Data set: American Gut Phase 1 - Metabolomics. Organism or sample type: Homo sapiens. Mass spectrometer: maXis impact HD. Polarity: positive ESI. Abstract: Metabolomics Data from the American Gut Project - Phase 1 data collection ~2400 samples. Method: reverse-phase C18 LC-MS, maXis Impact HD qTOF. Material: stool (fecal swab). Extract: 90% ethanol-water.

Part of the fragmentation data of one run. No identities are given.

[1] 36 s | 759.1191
Product m/z          RelativeIntensity
121.064              289
122.068              41
138.091              369
139.091              22
333.951              23
393.972              27
455.987              32
477.985              20
540.006              58
558.016              30
622.028              999
623.035              137
624.023              33

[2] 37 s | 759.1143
Product m/z          RelativeIntensity
121.064              307
122.068              36
138.090              339
139.096              38
274.933              26
290.925              21
413.979              25
455.983              21
477.996              38
540.005              99
558.019              56
622.027              999
623.032              162
624.035              37

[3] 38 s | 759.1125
Product m/z          RelativeIntensity
121.064              219
122.066              23
138.091              400
139.093              29
393.969              22
540.004              56
558.014              24
622.028              999
623.030              120
624.033              40

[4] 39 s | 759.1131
Product m/z          RelativeIntensity
121.064              383
122.070              25
138.091              306
139.095              41
475.991              26
540.008              64
558.011              43
622.029              999
623.030              120
624.032              52

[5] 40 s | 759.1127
Product m/z          RelativeIntensity
121.064              276
122.067              36
138.091              376
139.093              33
477.987              23
540.006              41
558.015              26
622.029              999
623.031              133
624.032              24

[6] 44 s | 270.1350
Product m/z          RelativeIntensity
121.065              999
126.063              56
138.094              49
168.024              75
217.040              47
229.107              51
243.085              54
252.057              51
252.121              899
253.110              81
253.125              109
254.123              58
260.156              80
270.133              332

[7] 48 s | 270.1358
Product m/z          RelativeIntensity
85.026               54
121.064              865
122.075              112
126.062              69
132.064              110
165.104              58
166.099              61
179.082              68
195.110              64
244.143              58
252.122              999
253.128              64
254.127              68
270.132              496

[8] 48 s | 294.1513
Product m/z          RelativeIntensity
126.054              297
138.053              504
144.065              207
161.066              124
168.064              210
186.073              264
230.139              327
250.109              137
258.132              203
276.105              392
276.142              999
277.106              128
277.149              212
294.155              249

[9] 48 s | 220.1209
Product m/z          RelativeIntensity
81.051               52
98.977               78
107.050              59
119.041              117
136.063              47
138.092              49
148.061              233
163.073              52
171.081              57
175.096              46
176.072              51
202.107              142
203.081              90
220.118              999

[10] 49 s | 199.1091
Product m/z          RelativeIntensity
99.079               62
102.053              310
113.080              67
125.068              248
127.063              76
128.946              54
143.947              62
153.100              152
163.083              91
167.091              71
180.957              94
181.120              56
181.157              65
199.106              999

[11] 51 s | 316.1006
Product m/z          RelativeIntensity
129.106              111
130.051              95
140.074              101
159.969              101
165.075              111
171.026              95
175.104              98
185.056              98
208.057              132
214.085              105
238.056              126
244.079              98
263.221              98
316.102              999

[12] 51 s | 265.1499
Product m/z          RelativeIntensity
86.095               32
87.031               84
128.107              32
131.056              115
132.102              51
164.108              28
182.118              92
200.129              501
201.131              56
218.138              130
228.122              238
229.127              74
246.134              999
247.136              86

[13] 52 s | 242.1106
Product m/z          RelativeIntensity
88.036               66
101.059              84
126.012              236
141.043              76
162.047              101
164.060              66
166.097              304
170.091              84
188.032              63
196.098              198
212.076              84
212.104              256
213.112              74
242.110              999

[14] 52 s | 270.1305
Product m/z          RelativeIntensity
84.077               75
113.082              94
117.963              66
121.064              509
122.064              72
158.971              72
162.056              53
173.982              57
224.068              61
225.084              61
252.121              999
253.123              316
261.107              62
270.133              351

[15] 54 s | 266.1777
Product m/z          RelativeIntensity
122.072              107
131.056              119
180.104              97
200.128              165
201.127              285
218.141              160
219.143              150
221.093              97
228.121              239
229.124              379
246.129              165
247.133              999
248.140              201
266.174              496

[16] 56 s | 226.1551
Product m/z          RelativeIntensity
96.082               119
113.084              73
125.074              129
126.071              161
136.114              76
148.059              116
153.065              121
156.079              71
180.060              76
181.141              156
191.041              91
209.131              888
210.128              358
226.152              999

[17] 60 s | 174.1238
Product m/z          RelativeIntensity
84.086               104
87.046               107
88.086               135
107.081              69
130.108              79
131.032              97
138.009              104
144.100              69
146.013              63
146.055              88
146.990              60
155.974              66
172.076              60
174.124              999

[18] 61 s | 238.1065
Product m/z          RelativeIntensity
88.037               60
134.029              49
151.076              93
162.055              54
168.062              54
175.076              225
176.072              55
188.878              49
192.100              503
192.996              47
193.107              188
194.081              106
229.933              44
238.108              999

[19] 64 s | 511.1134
Product m/z          RelativeIntensity
111.028              57
147.994              125
184.057              71
236.042              41
248.140              42
252.128              61
267.051              999
268.054              246
269.055              58
270.130              74
287.026              55
313.011              44
327.080              51
353.044              50

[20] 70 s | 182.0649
Product m/z          RelativeIntensity
84.959               37
115.006              46
115.978              73
134.991              35
135.067              71
136.075              46
137.046              185
150.057              56
154.070              48
159.967              71
164.058              44
167.043              208
168.047              87
182.067              999

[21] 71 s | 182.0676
Product m/z          RelativeIntensity
83.987               54
88.952               47
112.052              54
124.036              45
131.970              41
134.056              68
140.060              65
141.959              55
153.001              41
159.968              47
164.112              44
165.042              91
167.045              276
182.067              999

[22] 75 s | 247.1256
Product m/z          RelativeIntensity
84.042               86
85.048               89
113.105              71
114.091              71
118.087              222
189.005              92
208.090              77
211.922              110
212.098              107
212.121              113
230.048              77
230.102              122
240.040              104
247.129              999

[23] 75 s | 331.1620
Product m/z          RelativeIntensity
86.101               21
120.080              682
121.083              22
148.071              24
166.086              999
167.091              107
168.092              38
168.116              23
216.075              21
256.034              22
261.154              23

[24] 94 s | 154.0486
Product m/z          RelativeIntensity
110.006              86
110.061              48
136.011              41
154.050              999

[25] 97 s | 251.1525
Product m/z          RelativeIntensity
88.039               119
95.048               99
96.043               102
110.069              122
126.055              84
166.067              73
168.055              73
178.137              102
186.995              73
188.054              87
207.112              75
210.127              102
239.043              84
251.149              999

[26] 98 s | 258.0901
Product m/z          RelativeIntensity
84.043               88
86.092               97
101.073              97
103.085              125
156.012              351
157.012              147
194.079              143
197.129              123
213.120              154
214.066              151
242.150              182
243.138              296
250.013              92
258.091              999

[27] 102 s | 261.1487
Product m/z          RelativeIntensity
84.042               123
86.095               168
87.101               97
132.101              152
144.104              142
189.114              103
196.143              165
197.126              385
214.144              433
222.161              113
242.144              184
243.134              999
244.135              116
261.147              343

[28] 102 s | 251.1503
Product m/z          RelativeIntensity
86.095               65
107.048              65
119.081              74
136.081              70
137.044              72
137.059              72
139.040              59
187.007              92
206.115              68
216.077              70
223.156              113
228.117              61
233.141              61
251.151              999

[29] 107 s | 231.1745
Product m/z          RelativeIntensity
83.050               389
84.080               982
86.098               423
107.051              372
110.061              322
126.098              643
129.099              999
130.048              305
130.085              813
135.007              288
169.133              576
199.102              508
201.046              372

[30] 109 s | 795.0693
Product m/z          RelativeIntensity
169.057              51
174.056              76
175.053              131
213.985              59
291.059              65
310.920              55
487.080              63
546.023              55
580.089              63
582.064              61
643.918              74
644.012              999
645.008              172
646.023              119

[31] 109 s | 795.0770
Product m/z          RelativeIntensity
174.053              210
182.083              69
261.978              69
384.031              53
541.645              58
564.044              62
615.574              54
620.115              62
622.023              65
635.158              53
641.402              60
644.016              999
645.033              219
656.062              63

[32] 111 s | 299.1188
Product m/z          RelativeIntensity
88.022               55
117.047              89
120.080              48
131.056              107
132.080              61
166.084              82
198.095              61
211.092              108
216.104              86
234.111              227
252.122              108
262.109              249
280.119              999
281.120              104

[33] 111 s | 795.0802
Product m/z          RelativeIntensity
174.051              102
181.055              34
182.043              41
217.067              44
219.081              55
239.107              35
258.047              47
358.027              34
397.093              41
504.003              35
579.627              49
602.026              45
644.006              999
645.013              137

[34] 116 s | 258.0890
Product m/z          RelativeIntensity
85.076               96
103.088              166
108.042              73
110.064              45
120.053              42
156.010              999
157.017              114
171.114              40
199.048              37
220.071              55
226.041              42
242.156              50
244.088              56
258.089              828

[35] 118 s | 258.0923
Product m/z          RelativeIntensity
85.074               157
86.095               49
92.048               273
127.049              47
140.090              46
153.033              47
156.012              900
194.096              51
196.140              104
198.074              51
200.143              47
214.068              49
235.052              74
258.091              999

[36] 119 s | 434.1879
Product m/z          RelativeIntensity
127.084              106
152.063              75
169.094              119
183.148              81
201.065              81
215.100              90
244.063              83
249.079              88
299.044              71
311.069              83
332.098              83
374.171              125
416.187              73
434.188              999

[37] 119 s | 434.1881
Product m/z          RelativeIntensity
126.029              51
169.094              68
218.092              46
232.144              48
253.089              52
265.078              51
272.138              49
281.069              65
304.117              46
323.149              49
359.132              46
392.168              55
417.164              54
434.191              999

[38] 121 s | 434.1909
Product m/z          RelativeIntensity
127.066              43
127.085              53
152.070              62
169.097              101
183.114              48
257.195              48
291.187              55
323.153              56
348.153              44
392.174              76
414.075              54
417.161              66
432.140              62
434.187              999

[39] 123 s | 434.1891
Product m/z          RelativeIntensity
168.991              40
169.099              47
173.075              41
201.074              58
215.091              50
220.128              57
222.096              37
242.097              50
257.196              56
289.170              39
323.159              39
374.165              55
388.144              44
434.190              999

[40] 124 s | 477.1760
Product m/z          RelativeIntensity
130.109              116
155.062              105
185.081              116
195.112              119
200.060              116
238.119              162
246.062              116
249.091              127
258.067              243
276.078              807
279.143              105
294.078              116
459.161              216
477.174              999

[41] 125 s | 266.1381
Product m/z          RelativeIntensity
84.078               73
86.094               80
93.068               99
103.024              62
113.080              66
121.064              999
122.034              76
136.108              90
146.079              123
183.109              64
202.075              90
212.080              80
240.064              95
266.141              982

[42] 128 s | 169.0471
Product m/z          RelativeIntensity
104.031              47
122.065              45
126.963              62
127.016              38
138.990              47
140.079              60
146.018              64
151.121              94
156.029              62
157.052              57
159.055              185
165.993              55
169.047              999

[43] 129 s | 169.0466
Product m/z          RelativeIntensity
81.048               65
82.064               55
83.975               63
114.984              57
116.095              65
121.069              81
125.027              57
125.061              65
126.960              53
138.098              81
152.125              55
159.019              81
165.040              61
169.047              999

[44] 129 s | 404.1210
Product m/z          RelativeIntensity
102.053              103
128.003              121
218.068              232
241.126              170
242.105              155
247.061              108
258.064              286
276.077              780
294.087              190
295.097              180
323.112              103
330.112              185
402.242              116
404.119              999

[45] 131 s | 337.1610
Product m/z          RelativeIntensity
86.097               145
132.064              125
132.104              286
133.103              80
176.088              74
178.071              407
185.130              74
189.123              92
231.130              409
291.144              76
317.118              92
335.153              82
335.192              153
337.162              999

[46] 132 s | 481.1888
Product m/z          RelativeIntensity
97.025               27
128.108              29
202.038              27
205.077              46
238.114              37
255.143              33
295.126              27
318.163              32
331.071              57
333.073              42
360.177              83
421.173              36
463.198              31
481.190              999

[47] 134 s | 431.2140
Product m/z          RelativeIntensity
134.073              51
152.080              360
163.051              61
176.082              123
206.090              75
220.152              57
236.100              102
293.159              73
311.169              179
312.174              65
395.195              80
413.192              73
414.221              57
431.216              999

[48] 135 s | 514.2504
Product m/z          RelativeIntensity
110.069              91
121.062              104
185.080              77
210.113              181
220.115              78
230.137              169
258.133              310
276.144              999
277.156              93
279.107              78
283.120              99
496.242              540
497.243              323
514.248              152

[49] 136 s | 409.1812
Product m/z          RelativeIntensity
130.051              98
131.048              92
148.059              101
196.059              146
209.091              85
250.091              336
285.135              90
324.152              163
355.149              88
372.181              103
373.162              207
407.119              167
407.198              111
409.180              999

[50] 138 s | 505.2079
Product m/z          RelativeIntensity
146.026              131
184.074              87
189.026              89
205.097              162
206.041              92
206.114              103
208.041              99
233.057              188
392.130              91
418.174              106
487.202              112
488.195              103
503.174              115
505.208              999

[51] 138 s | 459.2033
Product m/z          RelativeIntensity
97.030               144
125.005              140
127.039              162
143.070              187
203.089              148
206.092              124
248.126              244
320.088              211
335.162              219
411.186              189
414.127              173
441.174              165
457.245              128
459.200              999

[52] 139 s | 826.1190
Product m/z          RelativeIntensity
146.060              49
188.071              226
189.072              31
205.098              235
206.101              75
269.936              21
393.973              36
475.993              23
477.991              31
540.004              45
558.028              20
622.029              999
623.029              141
624.027              26

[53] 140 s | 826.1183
Product m/z          RelativeIntensity
146.061              37
188.071              219
189.074              36
205.097              231
206.101              64
245.933              25
393.972              30
475.995              23
477.989              39
540.005              85
558.015              30
622.029              999
623.028              162
624.028              22

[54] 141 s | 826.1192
Product m/z          RelativeIntensity
146.061              29
170.062              20
188.070              232
189.075              27
205.097              234
206.101              43
455.991              22
477.989              35
540.007              52
622.029              999
623.034              143
624.035              24

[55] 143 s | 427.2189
Product m/z          RelativeIntensity
153.093              31
181.099              45
190.096              45
208.108              73
220.109              70
246.125              81
264.134              82
266.115              110
268.097              32
274.121              29
292.133              50
310.139              344
311.143              45
427.218              999

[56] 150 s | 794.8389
Product m/z          RelativeIntensity
137.097              100
154.124              187
172.133              999
173.135              63
174.051              26
179.063              22
452.830              26
622.011              24
664.340              29
730.886              56
791.305              25
792.313              26
794.839              129

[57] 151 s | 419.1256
Product m/z          RelativeIntensity
86.097               52
132.080              40
140.017              109
170.065              44
174.060              44
176.073              74
219.135              48
228.070              41
314.080              44
359.112              40
373.124              397
374.119              98
417.202              56
419.127              999

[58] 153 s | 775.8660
Product m/z          RelativeIntensity
197.131              313
253.945              201
451.827              262
528.883              297
634.779              351
652.793              565
656.771              207
736.845              322
745.851              297
754.843              252
757.854              999
758.347              278
766.855              479
767.362              390

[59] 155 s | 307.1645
Product m/z          RelativeIntensity
98.097               32
123.043              23
136.075              22
162.092              52
165.054              68
208.096              480
209.099              34
287.165              48
305.157              999
307.165              207

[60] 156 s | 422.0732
Product m/z          RelativeIntensity
86.099               33
113.017              102
138.012              125
155.039              810
156.042              72
189.025              745
190.029              53
191.022              96
259.079              517
260.078              42
343.102              60
420.199              59
420.271              42
422.072              999
